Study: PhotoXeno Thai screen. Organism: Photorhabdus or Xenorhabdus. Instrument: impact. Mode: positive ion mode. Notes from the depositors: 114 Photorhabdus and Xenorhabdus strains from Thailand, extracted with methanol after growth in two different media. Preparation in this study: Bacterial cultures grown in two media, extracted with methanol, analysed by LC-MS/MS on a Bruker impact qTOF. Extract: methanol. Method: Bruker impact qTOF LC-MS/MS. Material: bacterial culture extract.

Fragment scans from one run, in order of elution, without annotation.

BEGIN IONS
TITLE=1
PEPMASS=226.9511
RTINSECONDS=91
95.084 13
108.986 32
111.063 13
116.051 15
120.053 8
122.016 12
129.065 14
130.065 11
136.112 12
138.061 10
139.057 37
152.105 15
155.060 29
156.067 12
156.081 16
158.965 100
165.052 15
167.060 10
183.094 18
188.134 9
207.186 10
212.118 9
END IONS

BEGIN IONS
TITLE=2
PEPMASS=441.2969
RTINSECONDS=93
116.070 36
130.049 7
147.076 15
158.964 14
169.134 100
170.136 8
173.128 9
183.149 11
197.129 52
227.103 65
228.106 7
230.113 45
244.130 30
245.115 9
249.062 43
251.140 12
287.044 12
305.054 8
326.171 39
327.037 7
327.176 8
441.297 43
END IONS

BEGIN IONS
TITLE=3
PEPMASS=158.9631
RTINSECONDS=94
103.053 8
104.053 4
105.054 4
105.067 5
110.094 5
115.053 82
116.048 15
117.056 100
118.060 13
130.064 59
131.064 4
132.079 34
133.071 4
140.049 14
141.059 8
142.063 17
143.070 9
146.061 5
146.094 5
END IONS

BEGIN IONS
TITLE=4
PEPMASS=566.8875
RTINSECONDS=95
116.068 10
120.079 15
129.103 10
158.963 10
175.035 10
188.070 19
204.060 30
226.951 41
228.107 9
249.060 100
250.064 16
264.133 10
268.095 10
283.105 56
287.048 11
287.102 16
303.099 27
365.144 19
430.130 11
471.217 13
564.216 12
565.264 19
END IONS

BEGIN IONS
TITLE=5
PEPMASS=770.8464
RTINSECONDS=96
187.108 34
205.096 13
226.953 21
227.080 26
228.087 13
249.061 100
250.062 17
250.117 11
264.132 16
298.116 15
362.925 10
385.029 14
427.254 11
498.123 17
499.128 10
543.118 19
546.185 11
568.202 18
569.191 11
571.272 13
655.227 10
701.206 19
END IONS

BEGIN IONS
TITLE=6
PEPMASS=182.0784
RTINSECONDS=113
95.060 20
97.967 100
98.972 15
100.931 17
103.053 18
106.066 12
109.075 15
113.962 33
115.052 29
117.069 84
118.943 16
121.088 13
122.076 14
123.091 28
134.070 12
134.095 39
135.093 22
138.092 15
139.979 14
148.110 15
150.130 14
152.062 13
END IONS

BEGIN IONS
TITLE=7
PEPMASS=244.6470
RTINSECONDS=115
96.044 5
98.059 8
103.053 28
104.056 8
105.069 31
106.071 8
110.070 10
115.085 7
120.080 100
121.083 7
129.065 40
129.102 13
130.086 18
141.066 7
141.102 6
147.113 12
152.105 7
169.134 8
197.128 51
198.130 10
217.132 7
225.123 7
END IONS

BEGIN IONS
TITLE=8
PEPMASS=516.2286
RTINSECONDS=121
102.054 4
136.075 8
155.081 21
187.107 7
197.130 4
205.083 5
225.124 5
231.112 5
259.112 9
261.124 47
283.101 4
302.135 100
303.137 12
514.263 4
END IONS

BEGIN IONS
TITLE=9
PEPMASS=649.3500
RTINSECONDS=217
133.060 7
215.140 9
227.139 22
298.176 8
314.171 17
459.245 9
525.277 4
527.773 4
574.816 5
618.844 18
619.345 13
632.325 6
640.840 100
641.341 63
641.841 26
642.343 8
647.324 7
649.353 26
END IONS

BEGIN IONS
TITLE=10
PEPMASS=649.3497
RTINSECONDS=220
133.060 5
199.144 4
227.139 17
298.176 7
314.171 11
574.814 4
618.844 17
619.345 10
632.326 6
640.839 100
641.341 57
641.842 26
642.345 6
649.353 28
END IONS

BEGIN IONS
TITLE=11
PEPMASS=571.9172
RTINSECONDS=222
120.080 6
217.133 59
218.137 7
226.118 10
230.114 12
244.128 4
245.129 100
246.132 13
331.161 74
332.162 8
342.181 7
428.214 82
429.215 12
470.239 13
569.290 7
571.918 13
END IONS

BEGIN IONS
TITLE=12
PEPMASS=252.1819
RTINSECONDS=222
110.070 5
120.079 6
121.076 14
122.083 9
123.054 7
123.091 6
129.102 5
149.070 11
150.078 18
151.086 27
152.090 4
177.103 9
193.133 100
194.137 9
252.181 5
END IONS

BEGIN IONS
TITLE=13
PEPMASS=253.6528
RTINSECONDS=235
110.071 35
114.090 100
115.094 6
116.069 10
120.080 22
129.102 13
130.064 7
132.080 21
140.070 13
142.086 42
156.076 12
164.018 5
170.059 7
173.129 5
185.164 14
188.175 19
193.134 23
195.115 5
201.138 5
213.159 33
233.141 5
239.117 6
END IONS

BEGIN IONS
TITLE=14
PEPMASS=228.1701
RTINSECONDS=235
95.048 22
95.057 23
96.078 27
110.070 47
118.065 23
120.081 43
124.047 25
125.071 51
128.066 23
129.100 100
130.064 58
130.084 32
138.125 21
143.074 58
144.052 21
158.097 84
166.995 21
168.079 47
169.078 21
181.097 41
202.082 33
225.205 21
END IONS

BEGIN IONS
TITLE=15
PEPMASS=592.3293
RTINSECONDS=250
199.144 4
227.139 14
230.115 4
298.177 7
337.224 6
365.227 15
365.731 6
419.190 6
470.753 5
561.825 11
562.324 6
583.818 100
584.319 57
584.820 21
585.323 7
592.332 15
END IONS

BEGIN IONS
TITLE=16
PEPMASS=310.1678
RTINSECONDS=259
101.106 5
104.052 100
106.047 5
120.080 16
129.101 20
130.085 14
147.112 33
217.134 29
218.137 5
226.155 12
244.166 100
245.129 13
245.149 9
245.168 15
286.166 6
END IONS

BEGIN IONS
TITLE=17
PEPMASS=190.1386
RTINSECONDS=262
95.059 26
97.968 32
98.060 33
102.032 28
105.068 29
109.988 33
115.054 100
116.048 38
118.063 68
120.080 76
125.048 32
129.069 32
135.066 29
142.063 45
143.071 46
144.044 29
144.078 29
144.112 28
145.080 26
164.111 29
167.088 28
169.074 27
END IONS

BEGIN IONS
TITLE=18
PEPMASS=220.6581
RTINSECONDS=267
97.068 28
103.051 42
105.068 56
109.075 37
111.091 26
120.080 48
122.083 29
129.099 27
130.086 83
130.122 27
157.102 27
171.063 27
174.094 28
177.102 35
177.139 29
185.067 35
191.084 100
192.093 83
193.101 30
197.101 33
199.084 27
204.090 32
END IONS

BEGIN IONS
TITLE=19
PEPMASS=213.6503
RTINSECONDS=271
98.059 35
114.090 31
127.087 4
138.127 19
154.073 12
155.154 8
166.122 4
183.149 19
211.144 100
212.148 13
END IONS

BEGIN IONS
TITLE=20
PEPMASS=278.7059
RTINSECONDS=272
103.054 8
105.068 7
110.070 7
116.069 10
120.080 100
121.082 9
122.095 5
129.101 8
130.086 5
131.048 28
166.087 6
172.112 7
191.086 5
192.093 26
201.067 5
203.084 12
205.101 14
211.145 8
220.088 65
221.092 15
235.112 12
236.126 5
END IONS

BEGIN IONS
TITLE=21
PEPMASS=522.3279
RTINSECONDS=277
98.058 12
120.080 17
126.054 16
183.149 55
195.113 8
201.124 6
211.144 63
213.123 30
213.160 6
217.118 10
235.109 7
244.165 5
245.129 16
263.103 6
281.150 6
308.197 11
314.171 16
316.186 31
341.219 6
413.239 100
414.242 8
421.280 6
END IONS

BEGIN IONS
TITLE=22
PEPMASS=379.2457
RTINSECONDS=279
112.086 2
115.085 1
126.102 4
159.092 5
188.070 7
205.097 3
230.165 3
239.186 2
253.166 1
256.213 2
263.202 2
284.208 2
286.206 30
286.707 9
287.208 1
301.235 2
349.721 2
370.732 2
379.245 100
END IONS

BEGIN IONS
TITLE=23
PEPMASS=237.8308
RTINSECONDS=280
105.069 47
112.086 34
115.053 8
115.086 19
118.064 7
120.080 16
122.096 21
126.102 10
130.065 48
132.081 37
144.080 12
146.059 28
157.109 33
158.084 10
159.091 100
160.095 12
170.061 11
174.135 21
183.149 9
188.071 60
188.150 8
237.832 11
END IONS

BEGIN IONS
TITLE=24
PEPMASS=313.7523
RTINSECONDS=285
114.090 93
115.093 6
142.086 100
143.089 7
150.129 6
171.149 6
185.165 20
188.176 27
196.133 9
213.160 47
214.163 5
220.168 8
227.175 6
301.260 12
313.752 12
END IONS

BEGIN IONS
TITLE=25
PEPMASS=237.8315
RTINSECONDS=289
98.059 6
103.053 13
105.069 48
115.085 4
120.080 100
121.084 11
122.096 22
166.086 15
188.150 5
192.101 23
227.109 4
235.116 5
END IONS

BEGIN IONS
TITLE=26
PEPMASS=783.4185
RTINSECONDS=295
126.054 4
147.076 4
183.150 4
200.139 9
211.144 5
228.134 6
248.125 10
308.197 14
409.244 8
458.261 7
555.313 100
556.316 31
557.318 5
783.429 7
END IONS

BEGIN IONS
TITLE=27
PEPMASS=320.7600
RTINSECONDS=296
103.121 11
114.090 85
115.094 7
142.086 100
143.089 8
150.129 7
185.165 23
196.133 8
202.191 33
203.194 4
213.160 51
214.163 8
220.168 5
227.175 8
315.276 15
320.759 21
END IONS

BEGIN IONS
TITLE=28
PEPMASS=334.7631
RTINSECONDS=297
100.074 5
114.090 100
115.094 7
131.128 5
142.086 90
143.089 7
185.165 42
186.168 4
213.161 49
214.164 6
230.198 17
326.245 42
327.249 7
334.763 15
END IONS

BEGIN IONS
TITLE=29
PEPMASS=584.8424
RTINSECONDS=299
116.070 31
122.071 13
183.149 47
197.128 13
211.144 100
227.138 14
229.154 55
235.155 19
263.149 97
326.170 27
326.207 93
327.211 10
360.202 19
439.290 11
445.291 19
473.287 73
474.289 11
554.335 13
576.331 69
576.830 45
577.333 14
584.842 10
END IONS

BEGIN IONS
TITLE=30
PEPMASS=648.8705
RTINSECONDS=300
116.069 5
200.140 5
211.144 4
217.132 7
228.135 6
229.154 16
244.128 15
245.128 5
308.196 7
314.172 7
325.186 6
326.208 6
330.201 7
427.255 100
440.249 5
447.224 8
530.779 4
640.358 8
640.862 7
645.325 6
END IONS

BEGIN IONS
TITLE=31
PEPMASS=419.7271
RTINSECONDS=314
116.070 12
120.080 6
133.060 7
149.023 6
155.081 18
174.054 6
183.150 13
213.087 17
217.135 21
218.138 4
229.097 4
229.154 5
230.114 100
231.117 11
240.172 5
245.129 9
252.133 12
337.224 31
338.227 6
365.219 26
399.203 12
END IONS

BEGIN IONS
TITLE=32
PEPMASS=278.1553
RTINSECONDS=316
105.069 14
120.080 27
132.011 17
132.101 16
141.101 19
149.098 29
155.117 17
163.050 42
166.086 28
188.142 21
192.094 37
193.096 10
200.140 30
201.123 30
205.100 17
220.088 100
221.092 15
228.134 13
229.153 14
231.114 62
232.115 10
235.111 14
END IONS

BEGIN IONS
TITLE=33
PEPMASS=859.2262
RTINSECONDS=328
136.061 77
348.070 100
349.073 12
410.026 4
540.035 8
859.229 4
END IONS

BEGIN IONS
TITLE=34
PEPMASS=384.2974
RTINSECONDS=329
114.090 20
116.070 29
120.080 14
130.049 18
142.086 26
147.075 30
169.134 27
183.150 13
185.165 67
211.144 21
213.160 68
227.104 15
229.098 13
229.154 18
230.196 9
244.129 100
245.131 14
278.221 14
310.212 18
326.244 54
327.248 12
382.048 16
END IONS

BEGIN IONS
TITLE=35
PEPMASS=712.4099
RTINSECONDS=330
116.070 13
120.080 8
136.074 12
155.082 9
159.113 7
183.124 7
183.148 8
211.145 10
213.123 25
215.139 9
217.133 16
223.119 9
229.154 36
230.113 7
233.130 8
244.131 11
245.130 17
263.138 15
326.208 20
360.192 20
439.245 9
712.412 100
END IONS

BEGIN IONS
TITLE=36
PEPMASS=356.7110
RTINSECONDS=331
112.111 4
116.069 23
120.080 8
136.075 4
155.105 6
160.021 24
170.060 10
208.062 6
211.181 8
229.155 11
239.028 55
240.031 6
240.146 5
241.043 42
242.047 6
267.022 24
296.049 13
314.060 15
342.054 100
343.056 16
END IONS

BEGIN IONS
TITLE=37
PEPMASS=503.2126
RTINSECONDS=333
116.069 7
120.080 5
130.064 9
159.091 5
183.092 10
184.076 47
185.079 5
188.070 6
229.097 100
230.109 13
231.115 5
283.143 5
362.149 4
503.214 6
END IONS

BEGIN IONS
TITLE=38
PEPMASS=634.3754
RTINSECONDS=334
147.076 10
184.076 7
227.139 6
229.154 12
244.129 100
245.131 13
298.176 9
312.192 7
326.207 23
337.223 11
358.139 7
360.192 24
361.194 13
365.217 10
603.866 5
609.337 16
610.341 5
625.864 33
626.365 23
626.866 9
632.255 7
634.377 15
END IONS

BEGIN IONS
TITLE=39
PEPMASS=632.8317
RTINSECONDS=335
147.076 13
183.150 5
184.074 4
211.145 4
229.154 25
244.129 100
245.131 15
263.139 9
312.191 6
326.207 16
337.223 9
360.191 46
361.195 13
365.219 11
366.221 5
530.297 7
609.338 16
610.343 6
625.863 8
626.367 6
629.362 8
630.370 5
END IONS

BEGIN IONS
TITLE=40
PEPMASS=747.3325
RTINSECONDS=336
116.070 6
127.086 7
129.101 7
147.113 13
155.081 14
217.135 12
226.156 13
229.155 65
230.158 5
232.063 10
244.129 6
244.166 100
245.128 11
245.169 11
293.113 9
326.208 7
357.112 31
360.192 15
369.111 10
530.297 17
531.300 6
747.336 64
END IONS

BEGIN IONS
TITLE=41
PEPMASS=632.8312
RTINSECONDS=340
116.070 8
147.076 10
183.147 7
217.134 29
229.155 100
230.114 9
230.158 13
244.129 92
245.131 18
256.129 21
263.140 8
326.207 23
337.222 7
360.191 45
361.193 9
365.219 12
375.203 33
376.207 7
403.198 25
473.275 7
609.336 14
618.349 7
END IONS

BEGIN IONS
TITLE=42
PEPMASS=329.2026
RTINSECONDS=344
120.080 71
121.083 5
126.054 5
128.070 8
166.086 27
169.133 21
170.080 7
171.149 74
172.152 8
184.139 40
197.129 24
198.135 8
199.144 100
200.147 11
253.192 5
263.139 44
264.142 5
280.201 10
296.196 15
298.213 39
299.216 5
324.192 9
END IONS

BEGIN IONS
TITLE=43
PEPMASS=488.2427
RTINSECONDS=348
116.070 44
132.080 34
173.129 5
183.149 11
201.138 82
202.142 15
211.144 11
213.123 12
217.130 5
229.134 46
229.153 31
230.136 12
241.155 27
242.155 7
257.128 100
258.132 26
263.142 6
324.228 6
326.207 19
388.223 15
485.276 35
486.280 18
END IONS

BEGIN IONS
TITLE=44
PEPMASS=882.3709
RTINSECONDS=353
229.155 11
232.135 4
244.130 4
250.144 21
326.209 7
360.192 5
407.183 8
425.191 100
426.195 24
427.198 4
END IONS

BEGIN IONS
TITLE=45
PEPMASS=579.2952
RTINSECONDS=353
116.069 11
120.080 6
148.060 4
167.082 5
183.147 6
211.144 6
212.103 9
226.156 12
229.155 100
230.114 10
230.158 11
254.150 9
263.138 5
326.207 81
327.211 14
376.187 5
413.279 5
440.249 7
570.783 14
571.281 7
577.298 8
579.294 11
END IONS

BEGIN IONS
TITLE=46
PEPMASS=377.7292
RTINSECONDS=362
116.069 17
120.079 8
169.134 46
176.128 21
183.149 13
184.139 19
190.125 10
197.128 78
198.132 10
225.170 13
229.154 100
230.157 11
247.165 9
254.199 8
263.139 42
264.144 10
282.192 36
294.181 14
296.197 70
297.198 12
360.191 16
367.271 9
END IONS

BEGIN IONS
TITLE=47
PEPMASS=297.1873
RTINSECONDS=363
97.027 14
98.094 11
103.053 12
105.069 15
109.074 16
120.080 100
121.082 23
128.069 14
130.063 15
150.091 64
157.065 18
166.016 11
212.120 12
214.787 14
220.088 20
221.130 12
249.100 15
263.111 16
264.111 19
265.156 11
277.100 14
280.150 16
END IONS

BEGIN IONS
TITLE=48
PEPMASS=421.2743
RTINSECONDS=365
102.090 2
116.071 1
126.102 1
129.101 1
149.023 5
159.091 3
188.070 4
205.098 2
232.134 1
238.154 2
250.144 3
253.166 2
255.183 2
272.193 3
328.234 20
328.736 8
329.237 1
407.180 1
421.274 100
END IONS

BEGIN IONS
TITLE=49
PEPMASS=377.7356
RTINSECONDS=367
112.085 13
116.069 18
120.079 25
138.127 21
169.133 100
170.059 23
170.136 15
176.130 15
180.077 27
183.059 28
183.148 31
184.137 14
195.148 24
197.104 15
197.129 98
198.131 14
223.145 13
229.154 57
263.138 23
265.166 15
282.193 50
296.196 58
END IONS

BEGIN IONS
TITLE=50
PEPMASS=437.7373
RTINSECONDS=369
116.070 100
117.073 7
134.071 12
215.107 5
232.133 10
234.124 4
247.155 6
250.144 20
275.151 7
408.187 15
END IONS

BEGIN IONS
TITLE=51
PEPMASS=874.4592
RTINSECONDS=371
116.070 15
134.070 43
183.149 24
211.144 59
229.153 20
234.124 33
247.156 51
275.150 55
326.208 31
374.218 17
381.177 18
402.212 21
408.188 84
439.292 17
485.287 16
521.273 34
549.267 100
550.269 35
600.349 39
601.351 19
759.401 28
874.461 89
END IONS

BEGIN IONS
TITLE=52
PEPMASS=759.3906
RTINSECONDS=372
116.070 29
126.055 26
147.078 13
169.133 23
183.149 12
186.076 16
197.043 12
197.128 17
204.088 29
217.133 19
229.155 69
244.129 34
245.129 16
263.139 31
274.092 37
296.197 13
326.210 19
343.162 20
344.179 12
360.191 100
361.196 29
755.454 13
END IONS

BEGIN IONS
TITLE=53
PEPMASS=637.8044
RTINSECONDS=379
110.070 30
116.069 46
120.080 25
136.076 89
147.076 14
155.117 28
183.148 22
195.112 18
199.110 19
227.102 23
229.155 100
230.112 16
235.119 49
313.165 16
314.170 15
326.170 22
326.207 54
366.173 16
485.738 25
567.271 14
635.376 21
637.807 21
END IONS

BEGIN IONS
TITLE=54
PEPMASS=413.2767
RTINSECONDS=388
116.069 7
130.086 5
133.060 3
159.092 4
188.073 5
229.154 9
240.138 4
255.190 3
257.163 3
290.712 4
302.163 3
303.169 4
320.236 17
320.739 9
321.241 3
366.204 10
367.207 3
373.214 4
383.753 5
396.217 3
411.225 5
413.276 100
END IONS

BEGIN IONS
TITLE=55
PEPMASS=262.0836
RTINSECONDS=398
103.053 39
105.068 34
118.063 27
128.061 17
129.068 19
131.051 34
132.069 37
135.044 20
143.036 22
147.042 20
156.079 22
160.063 84
161.067 17
176.077 17
182.082 17
183.092 100
184.094 20
187.122 46
191.088 21
206.082 17
215.116 38
216.123 19
END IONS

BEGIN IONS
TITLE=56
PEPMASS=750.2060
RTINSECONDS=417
130.049 21
131.043 16
177.033 100
179.049 27
231.044 68
264.023 14
265.031 25
283.120 59
308.092 25
309.135 18
310.144 44
321.110 19
336.123 25
337.129 22
340.100 22
368.096 12
409.138 20
443.127 37
445.141 18
621.168 34
675.180 20
750.209 26
END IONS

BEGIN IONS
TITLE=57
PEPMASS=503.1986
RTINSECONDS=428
103.053 7
120.079 58
122.071 14
131.048 9
134.028 10
210.049 8
211.144 8
219.089 8
233.166 31
239.174 7
242.114 6
243.048 8
245.160 7
245.188 15
247.775 7
261.160 39
294.111 7
335.123 8
411.143 8
428.146 7
445.132 7
503.200 100
END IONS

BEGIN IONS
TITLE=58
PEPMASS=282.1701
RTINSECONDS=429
105.033 6
115.052 7
128.067 6
142.042 6
165.071 6
178.078 5
190.077 7
191.085 73
192.093 100
193.097 14
202.078 20
203.085 29
204.091 18
205.101 23
219.080 11
220.088 82
221.091 16
222.092 5
231.081 7
235.112 8
279.091 4
END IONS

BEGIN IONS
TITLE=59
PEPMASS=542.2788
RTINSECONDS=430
116.069 100
117.073 6
120.080 5
136.076 20
155.080 12
183.149 13
229.155 21
245.125 6
262.118 6
284.159 9
312.155 9
326.205 5
337.220 7
365.217 8
437.211 11
437.712 7
473.279 5
475.217 5
485.740 8
528.286 12
528.788 5
533.248 6
END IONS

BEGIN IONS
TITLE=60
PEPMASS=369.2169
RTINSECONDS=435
100.071 32
101.057 34
111.044 37
129.057 26
132.089 25
134.026 41
146.060 37
147.062 25
170.062 31
195.065 31
204.070 28
219.081 28
229.156 28
236.086 26
237.090 27
266.083 28
294.107 33
298.084 29
308.136 40
352.193 25
366.169 100
367.136 49
END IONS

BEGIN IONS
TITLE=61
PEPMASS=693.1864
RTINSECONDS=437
130.049 12
145.060 11
162.023 13
177.033 16
179.048 39
219.089 15
220.096 94
221.100 13
233.059 22
283.123 14
296.128 43
297.133 12
308.091 77
309.096 12
309.136 37
310.142 29
311.152 93
312.155 15
324.105 13
339.056 18
342.116 100
343.120 29
END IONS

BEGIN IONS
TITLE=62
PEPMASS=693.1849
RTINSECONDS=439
130.048 10
177.033 12
179.048 34
210.012 10
219.089 19
220.096 83
221.099 14
233.059 15
265.032 12
283.120 16
296.128 37
308.091 93
308.126 13
309.134 42
310.142 18
311.151 90
312.154 16
324.105 22
326.210 12
339.055 11
342.116 100
343.118 22
END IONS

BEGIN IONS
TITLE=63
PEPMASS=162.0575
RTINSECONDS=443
102.046 6
103.050 16
105.070 8
110.942 10
113.963 10
115.053 60
116.062 7
117.069 100
118.075 17
119.065 6
122.082 7
127.049 6
127.062 8
128.061 15
129.069 9
133.006 6
141.068 12
143.072 16
144.025 7
144.056 16
144.079 34
155.058 9
END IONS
